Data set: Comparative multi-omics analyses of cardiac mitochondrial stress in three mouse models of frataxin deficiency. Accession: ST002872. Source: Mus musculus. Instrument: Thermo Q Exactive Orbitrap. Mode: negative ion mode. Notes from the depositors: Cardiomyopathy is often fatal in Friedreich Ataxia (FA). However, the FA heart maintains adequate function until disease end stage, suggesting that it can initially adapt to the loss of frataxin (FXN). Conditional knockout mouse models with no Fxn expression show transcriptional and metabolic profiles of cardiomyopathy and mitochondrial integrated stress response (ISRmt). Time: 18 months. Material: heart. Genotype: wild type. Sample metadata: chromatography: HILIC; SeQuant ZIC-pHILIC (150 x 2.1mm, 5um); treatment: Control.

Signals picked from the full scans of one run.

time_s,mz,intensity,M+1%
1149,172.958,1.4e5,-
1149,129.067,1.4e5,-
1149,346.055,1.3e5,-
1149,71.014,1.3e5,-
1149,144.041,1.3e5,-
1149,200.068,1.2e5,-
1149,228.063,1.2e5,-
1149,145.062,1.2e5,-
1149,197.057,1.2e5,-
1149,201.052,1.2e5,-
1149,240.063,1.2e5,-
1149,192.053,1.1e5,-
1149,172.036,1.1e5,-
1149,267.074,1.1e5,-
1149,154.051,1.1e5,-
1149,101.983,1.1e5,-
1149,214.047,1.0e5,-
1149,83.022,1.0e5,-
1149,222.063,1.0e5,-
1149,215.042,1.0e5,-
1149,103.018,9.8e4,-
1149,264.074,9.5e4,-
1149,249.063,9.4e4,-
1149,226.083,9.1e4,-
1149,152.010,9.1e4,-
1149,84.022,9.0e4,-
1149,265.058,8.9e4,-
1149,223.047,8.9e4,-
1149,252.074,8.6e4,-
1149,238.058,8.6e4,-
1149,151.034,8.3e4,-
1149,214.083,8.2e4,-
1149,213.063,7.9e4,-
1149,283.068,7.9e4,-
1149,244.057,7.6e4,-
1149,140.010,7.2e4,-
1151,142.051,2.7e5,-
1151,94.041,2.0e5,-
1151,121.030,2.0e5,-
1151,118.005,1.7e5,-
1151,129.056,1.5e5,-
1151,154.015,1.2e5,-
1151,253.058,1.0e5,-
1151,102.056,9.0e4,-
1151,83.033,8.7e4,-
1151,215.068,8.4e4,-
1152,111.009,2.7e5,-
1152,108.009,1.7e5,-
1152,92.033,1.7e5,-
1152,79.030,1.6e5,-
1152,211.084,1.6e5,-
1152,174.031,1.6e5,-
1152,98.044,1.6e5,-
1152,155.057,1.5e5,-
1152,85.029,1.4e5,-
1152,114.056,1.3e5,-
1152,127.004,1.1e5,-
1152,208.084,1.1e5,-
1152,239.078,1.0e5,-
1152,89.014,9.7e4,-
1152,101.061,9.5e4,-
1152,125.047,9.3e4,-
1152,121.016,9.2e4,-
1152,229.084,9.0e4,-
1152,83.023,8.1e4,-
1152,162.041,7.2e4,-
